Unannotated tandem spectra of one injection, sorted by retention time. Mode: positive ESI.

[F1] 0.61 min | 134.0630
67.045:3
77.042:100
78.035:2
78.044:9
80.055:11
91.046:9
92.023:7
92.051:6
93.051:3
93.062:3
106.072:12
110.098:3
117.058:5
125.155:3
134.062:3

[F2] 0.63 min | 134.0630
65.016:2
77.041:3
92.028:42
94.043:7
109.054:2
119.039:100
120.040:5

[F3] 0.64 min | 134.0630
65.017:3
67.033:3
92.028:44
94.043:8
109.054:3
119.039:100
120.041:6

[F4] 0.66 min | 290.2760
67.982:4
74.063:5
85.033:3
88.079:100
89.080:3
92.006:3
96.082:4
97.033:3
97.069:6
98.979:18
101.009:3
110.017:3
110.977:8
111.957:4
118.091:10
124.996:3
129.007:3
140.988:3
159.003:7
171.003:4
242.255:70
243.256:11

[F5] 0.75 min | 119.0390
51.023:4
58.067:8
65.015:3
65.041:8
77.041:100
78.036:4
79.048:3
80.047:6
91.057:26
92.026:15
92.054:4
93.038:5
94.044:4
102.049:4
103.061:45
104.059:12

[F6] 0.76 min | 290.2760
74.063:3
88.079:100
89.081:3
98.980:3
118.088:13
136.066:5
148.072:3
242.253:76
243.254:8
272.261:2
290.277:2

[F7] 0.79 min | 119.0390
51.023:8
65.020:8
65.043:4
67.044:5
68.029:3
75.013:8
76.035:5
77.041:100
78.040:21
80.053:56
91.056:68
92.027:7
92.062:4
93.049:7
93.056:3
96.046:10
103.058:36
105.064:7
117.060:4

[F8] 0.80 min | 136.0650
65.016:3
67.031:4
82.041:3
92.028:40
93.032:3
93.047:4
94.044:11
109.056:3
110.036:3
119.038:100
120.041:7
136.063:18

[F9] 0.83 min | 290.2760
74.061:3
88.079:100
89.078:3
98.978:4
118.090:10
122.084:2
136.064:4
170.996:2
228.233:2
242.253:85
243.256:11

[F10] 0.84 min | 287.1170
74.062:5
88.079:100
118.091:13
132.076:2
146.084:2
242.254:91
243.257:3
272.264:3

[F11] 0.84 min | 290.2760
118.091:11
136.067:4
138.058:2
242.252:100
243.255:13

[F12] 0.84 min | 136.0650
65.016:5
67.034:2
92.028:44
93.049:2
94.042:11
109.053:2
109.080:3
110.039:11
119.039:100
120.039:10
136.067:25

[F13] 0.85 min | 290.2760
88.078:100
89.082:3
96.048:2
96.086:2
98.978:7
118.086:8
118.096:3
122.087:2
130.067:2
136.065:6
138.055:2
144.957:2
242.253:78
243.256:14
262.173:2
272.266:4

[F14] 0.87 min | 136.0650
65.014:3
77.016:3
82.044:3
92.027:43
94.042:12
96.046:3
110.039:14
119.039:100
120.021:3
120.038:12
136.065:12

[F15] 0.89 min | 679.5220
100.116:38
111.047:5
139.088:5
182.157:25
209.169:73
210.154:100
211.158:11
226.195:15
227.179:6
228.164:9
326.285:22
335.250:5
336.234:17
337.225:8
343.314:7
435.340:17
452.365:13
453.353:7
552.449:6
562.403:5
661.507:15
679.520:96

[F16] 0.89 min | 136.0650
65.017:3
66.015:4
67.033:6
77.016:3
77.041:3
92.027:50
94.043:19
96.048:3
109.052:4
110.041:10
119.039:100
120.044:5
136.065:12

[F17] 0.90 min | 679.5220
100.115:35
115.137:5
128.073:5
182.157:29
209.169:66
210.154:87
211.156:12
226.195:14
227.181:5
228.165:5
326.286:16
336.238:11
337.222:7
343.308:9
435.340:11
436.334:6
452.363:12
453.352:8
552.461:5
661.508:13
662.512:7
679.520:100

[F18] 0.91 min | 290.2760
84.047:11
88.041:5
88.078:100
89.082:5
96.044:5
96.080:9
103.058:13
106.046:9
110.066:8
111.043:6
113.944:4
116.070:6
118.088:19
126.059:4
136.053:6
136.061:6
136.069:10
138.061:6
152.073:5
242.252:72
243.251:11
243.271:4

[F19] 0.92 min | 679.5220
100.115:41
128.074:5
139.089:5
182.159:29
209.169:79
210.155:100
211.156:10
226.196:12
227.180:10
228.163:8
309.262:4
326.286:15
336.234:17
337.230:7
435.340:13
436.334:9
452.364:14
453.356:7
552.455:11
661.507:14
662.514:6
679.521:95

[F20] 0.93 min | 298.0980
81.033:3
87.035:4
91.053:9
92.026:4
97.029:3
103.058:12
109.053:4
113.053:4
119.039:10
120.045:4
120.086:5
127.056:5
130.067:11
131.063:3
132.084:4
134.063:4
136.065:100
137.073:6
139.036:6
154.087:3
165.103:3
208.852:4

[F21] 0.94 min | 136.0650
65.035:2
67.025:4
67.036:5
68.055:2
76.022:3
78.038:2
82.045:7
91.056:6
92.027:39
94.042:13
94.068:6
96.047:5
107.062:4
109.055:7
110.037:6
117.044:2
119.039:100
120.026:3
120.075:5
136.063:18

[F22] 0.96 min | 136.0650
65.043:3
67.027:3
68.048:5
73.041:3
80.977:4
81.054:3
82.038:4
82.045:19
91.056:15
92.027:33
93.025:2
94.047:18
94.070:9
97.041:8
107.055:9
108.067:3
110.041:9
112.047:5
119.039:100
120.041:4
121.081:3
136.065:6

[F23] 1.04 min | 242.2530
70.068:33
77.042:11
79.058:10
84.048:13
84.082:5
86.099:6
88.079:40
91.058:27
93.078:7
95.091:7
98.063:26
103.058:42
111.049:6
120.084:100
124.075:5
129.985:6
153.069:6
154.077:51
155.095:8
157.083:5
170.081:8
172.116:9

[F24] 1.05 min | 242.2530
70.067:43
86.099:8
88.079:9
91.058:10
93.073:7
94.069:10
98.064:18
101.062:7
103.056:41
120.084:100
125.074:9
128.113:8
129.059:9
137.079:6
145.081:11
152.065:7
153.068:22
154.076:79
155.079:15
170.077:12
172.090:7
172.114:10

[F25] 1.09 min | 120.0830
65.041:4
77.041:100
78.039:3
78.044:8
78.051:4
80.053:4
89.042:2
91.057:30
92.062:4
94.068:4
102.050:10
103.057:45
104.060:6
117.063:4
118.069:5

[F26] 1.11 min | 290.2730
103.056:3
118.090:13
141.076:3
242.252:100
243.256:19
290.271:3

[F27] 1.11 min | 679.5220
100.114:36
139.089:6
182.156:28
209.170:69
210.155:98
211.155:12
226.196:9
227.184:6
228.162:7
309.258:4
326.284:22
327.292:5
336.235:19
337.222:6
435.342:13
436.331:10
452.363:9
453.352:11
552.460:8
661.513:16
662.517:5
679.520:100

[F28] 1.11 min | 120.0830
65.041:3
77.042:100
78.044:10
79.043:2
80.055:4
91.058:29
92.056:4
93.048:2
93.071:5
102.049:10
103.058:52
105.055:2
118.066:3
118.076:2
118.091:4
120.085:6

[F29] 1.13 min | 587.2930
88.019:4
175.084:3
203.058:15
213.100:4
217.126:3
241.089:9
243.109:10
259.100:4
298.145:4
313.183:16
341.085:3
363.202:3
389.220:3
407.223:46
408.228:14
409.236:16
410.243:5
421.149:11
422.157:5
425.302:3
551.266:3
587.294:100

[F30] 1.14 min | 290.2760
74.063:6
88.079:80
91.057:10
94.065:5
103.057:12
112.065:4
118.071:7
118.089:11
119.089:7
130.071:7
134.056:12
136.065:9
141.075:12
143.090:7
147.077:8
149.070:15
161.099:7
165.076:4
167.089:5
195.111:4
242.252:100
243.256:11

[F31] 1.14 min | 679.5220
100.114:32
139.091:7
140.077:7
182.157:26
209.168:70
210.156:90
211.153:7
226.197:12
228.166:10
326.285:16
327.290:5
336.233:19
337.228:10
343.318:6
435.338:14
436.326:14
452.369:17
453.363:8
552.421:5
661.491:5
661.526:11
679.520:100

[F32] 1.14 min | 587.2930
86.101:2
93.078:2
95.088:2
203.058:10
213.096:4
217.122:3
241.084:3
243.102:4
259.099:6
281.111:2
313.185:9
363.198:7
363.233:3
407.224:56
408.235:19
409.238:19
410.243:4
421.153:10
422.158:3
569.269:7
570.157:2
587.292:100

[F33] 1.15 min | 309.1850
72.080:5
94.043:5
103.057:14
105.072:11
115.058:6
119.039:8
130.071:6
135.070:6
136.065:100
139.073:9
142.094:6
148.064:6
149.073:6
196.096:6
198.127:5
209.877:83
210.882:11
211.879:9
225.897:5
227.890:22
230.889:7
245.902:6

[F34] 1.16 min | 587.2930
203.055:13
213.094:2
217.126:3
241.086:4
243.102:7
259.101:5
313.184:10
314.189:2
363.201:3
364.205:2
389.215:2
391.229:2
407.227:59
408.231:18
409.239:14
410.247:7
421.152:11
425.239:3
426.229:2
551.271:2
569.265:2
587.292:100

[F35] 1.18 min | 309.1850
79.057:7
103.059:5
105.076:10
108.965:6
116.044:7
119.041:10
121.069:6
130.065:5
136.067:48
164.045:6
164.077:6
168.052:5
180.083:7
182.098:4
196.102:10
198.089:5
198.925:5
209.879:100
210.889:18
211.874:10
227.891:17
301.709:8

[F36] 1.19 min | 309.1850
77.043:11
88.114:7
91.058:16
105.069:6
119.037:9
132.087:7
135.075:7
136.066:87
162.090:7
164.051:9
166.075:6
183.129:9
196.091:19
196.111:9
197.105:7
198.935:7
209.878:100
209.922:11
210.884:55
211.879:16
227.884:51
268.917:7

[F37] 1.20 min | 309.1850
119.037:6
136.065:20
143.090:5
151.052:4
153.075:6
181.131:3
194.869:6
196.097:14
197.102:5
198.934:5
207.881:3
209.877:100
210.885:9
211.878:10
223.079:3
227.886:46
227.986:4
228.895:6
236.104:5
247.137:9
250.900:6
280.113:11

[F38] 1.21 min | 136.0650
67.028:12
68.050:3
70.069:3
75.012:3
77.018:3
80.055:3
80.972:5
82.046:3
91.059:4
92.028:55
93.047:3
94.040:14
95.062:3
97.031:3
99.052:8
107.051:3
107.936:3
109.057:8
109.086:3
119.037:100
120.044:13
136.066:9

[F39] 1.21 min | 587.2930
117.070:5
157.104:10
203.059:33
205.088:4
213.094:4
213.130:5
241.090:4
243.096:6
246.050:6
257.049:6
259.101:15
377.172:4
382.122:4
407.227:100
408.229:23
409.245:47
410.235:14
421.182:4
425.238:6
440.232:4
543.286:8
587.286:64

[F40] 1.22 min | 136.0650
65.019:4
65.045:6
67.033:9
67.042:3
76.021:4
79.060:4
80.052:6
80.979:13
92.027:60
92.055:3
93.026:3
93.035:4
94.028:7
94.036:6
94.042:10
95.064:16
109.062:4
111.044:4
119.039:100
120.040:7
121.043:7
136.065:20

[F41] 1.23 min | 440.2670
86.102:12
120.052:14
128.035:19
131.084:18
138.059:13
170.162:14
171.084:39
185.968:15
188.073:33
196.099:41
200.106:13
257.105:12
281.192:17
285.140:18
297.176:16
298.168:14
334.259:14
335.223:24
343.154:27
343.174:100
347.813:14
422.278:14

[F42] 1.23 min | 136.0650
65.023:3
67.035:5
77.013:3
80.052:8
80.973:3
82.046:5
91.057:12
92.027:54
96.085:3
109.049:3
109.056:2
109.068:11
110.066:3
118.062:5
119.038:100
120.035:10
121.005:3
136.067:22

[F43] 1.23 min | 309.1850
79.061:5
81.048:3
81.076:3
91.059:6
103.058:8
105.073:5
119.041:8
130.068:4
132.083:3
136.066:10
179.082:4
196.037:5
196.098:6
209.879:100
210.881:26
211.877:11
216.111:3
227.887:19
228.890:5
235.096:3
246.088:6
250.902:9

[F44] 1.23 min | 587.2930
105.033:10
130.079:6
131.084:6
157.095:6
193.110:6
197.102:10
203.053:32
203.070:9
243.104:23
259.095:27
260.101:12
313.180:10
389.213:6
407.224:100
407.478:6
408.233:29
409.239:42
410.250:20
410.307:14
411.247:6
476.246:7
587.289:64

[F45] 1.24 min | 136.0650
65.016:15
76.022:4
80.051:4
80.979:8
81.059:8
83.076:7
86.014:4
91.048:4
92.026:94
93.030:15
94.041:15
94.049:7
94.063:12
95.052:4
95.063:7
105.960:4
108.084:20
109.059:4
109.093:4
119.038:100
119.065:4
136.066:21

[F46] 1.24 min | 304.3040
105.072:9
117.072:8
118.050:6
118.090:5
121.067:8
129.081:5
133.912:4
134.051:10
134.979:5
142.035:4
144.042:5
144.892:4
146.080:6
150.958:8
155.085:4
157.068:4
207.876:28
212.241:100
214.875:9
222.188:5
248.904:6
287.080:7

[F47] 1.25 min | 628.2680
111.047:37
169.091:18
172.092:17
187.099:79
194.084:29
209.066:17
209.084:45
234.114:23
238.076:25
256.083:73
296.117:50
337.145:20
355.143:100
356.142:29
395.179:75
424.166:34
442.179:37
464.193:74
482.206:63
541.229:38
541.285:35
628.262:53

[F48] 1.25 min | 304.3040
91.057:100
92.059:11
140.031:3
182.103:2
207.880:3
209.875:4
212.243:20
213.241:5
230.088:3

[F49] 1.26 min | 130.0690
63.022:9
73.003:5
77.041:100
78.046:4
79.046:5
81.943:9
83.946:6
89.041:4
91.060:14
99.951:5
102.037:5
102.050:19
103.061:27
115.059:4
117.059:5
117.075:6
127.052:20
128.059:4
130.068:34

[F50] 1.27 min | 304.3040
72.080:6
91.057:100
91.119:5
92.060:21
98.060:3
105.072:11
106.036:4
118.069:5
120.081:7
120.089:4
122.065:5
124.104:6
125.082:8
128.066:5
141.077:7
154.066:4
155.086:4
171.105:4
180.074:4
212.230:4
212.242:26
224.054:4

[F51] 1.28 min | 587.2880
120.083:7
129.074:7
201.036:31
203.056:19
218.130:7
230.124:7
242.134:7
245.109:7
263.867:6
295.121:7
307.128:11
311.116:7
313.181:7
389.224:13
392.963:7
407.228:48
408.095:8
408.166:13
409.240:22
421.171:8
421.206:12
587.288:100

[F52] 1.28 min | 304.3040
91.057:100
92.064:7
110.063:5
110.101:4
112.079:5
128.066:15
130.074:10
132.105:7
133.069:6
136.047:4
137.113:8
153.075:6
154.077:6
155.080:6
174.068:4
179.090:7
181.100:5
207.880:5
212.242:15
215.081:4
225.105:4
225.888:5

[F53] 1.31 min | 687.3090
185.045:3
243.104:3
301.057:8
303.073:100
304.077:6
363.198:3
389.212:5
391.228:3
407.224:55
408.228:9
409.238:12
410.240:2
521.166:6
569.276:3
651.280:2
669.294:22
670.295:7
687.305:29

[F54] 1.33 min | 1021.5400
136.079:49
184.210:100
202.086:15
209.192:21
233.093:17
250.123:23
261.092:17
275.110:17
278.118:36
285.259:17
304.119:14
327.269:24
340.265:45
365.146:14
378.278:20
396.293:22
441.315:36
492.325:22
493.313:29
503.333:14
528.350:26
986.494:21

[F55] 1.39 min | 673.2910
94.041:3
159.071:5
187.104:4
201.039:8
203.055:23
204.073:6
273.094:4
277.158:5
370.117:4
379.177:11
380.191:5
381.781:6
389.217:51
390.195:8
390.214:7
391.228:22
391.256:6
392.239:4
407.207:4
569.283:100
570.289:29
571.291:6

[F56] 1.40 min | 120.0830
65.040:11
77.041:100
78.033:2
78.050:2
80.051:4
91.057:69
92.061:2
93.056:4
93.074:2
102.048:10
103.058:48
103.101:2
104.057:9
105.059:2
118.064:2
118.073:3
120.084:2

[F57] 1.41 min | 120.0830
77.042:100
78.006:4
78.040:6
80.054:7
91.057:31
92.064:6
94.071:7
102.048:23
103.057:31
104.057:6
104.070:3

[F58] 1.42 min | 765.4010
316.143:2
380.225:4
448.236:4
450.214:38
451.216:7
492.224:8
540.297:5
542.277:100
543.281:23
544.287:3
584.289:6
673.336:20
674.341:5
747.386:4
748.391:3
765.398:44

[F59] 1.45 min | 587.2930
121.077:2
147.044:6
203.055:10
204.074:2
213.091:2
241.078:2
243.104:12
254.173:2
259.096:5
313.180:19
314.166:4
314.198:4
329.174:2
407.225:20
408.227:3
409.238:10
410.246:5
421.156:31
422.158:6
515.215:2
569.273:2
587.292:100

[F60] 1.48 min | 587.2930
147.046:5
203.058:9
217.123:11
229.079:3
241.089:8
243.108:7
259.098:4
298.187:3
313.185:36
314.182:5
390.210:3
407.224:26
408.221:3
408.240:3
409.243:19
409.375:3
410.236:4
421.154:46
422.139:4
425.234:3
436.001:4
587.291:100

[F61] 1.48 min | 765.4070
288.162:4
316.139:5
380.222:8
381.233:4
420.204:3
435.224:4
448.238:4
450.216:38
451.230:7
452.228:5
492.227:5
540.312:4
542.280:100
543.283:21
544.294:16
584.292:5
603.345:6
604.348:3
673.339:17
674.331:6
747.392:7
765.400:49

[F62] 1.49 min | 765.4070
157.053:4
330.179:4
380.226:11
422.230:10
450.215:53
451.217:9
492.225:7
511.282:8
512.292:5
540.301:8
542.283:100
543.283:24
544.296:45
584.300:5
586.317:6
603.365:4
673.339:28
674.333:8
675.355:4
747.396:5
748.402:4
765.406:51

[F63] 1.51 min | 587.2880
70.070:7
107.052:12
141.074:19
142.119:9
147.047:8
156.047:14
182.151:16
235.135:8
241.093:6
263.111:12
291.246:15
297.352:8
313.181:12
407.208:14
407.219:23
407.235:20
409.233:26
421.159:21
484.401:6
513.733:9
569.280:8
587.293:100

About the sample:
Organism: Bacillus velezensis and Gaeumannomyces graminis
Instrument: Xevo G2 Q-Tof
Preparation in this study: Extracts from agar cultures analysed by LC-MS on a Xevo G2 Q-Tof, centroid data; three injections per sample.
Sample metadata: setting: co-culture zone, B. velezensis side; treatment: co-culture with G. graminis
Data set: Cocultivos B. velezensis contra patogenos B. glumae, G. graminis y R. solani
Keywords: coculture
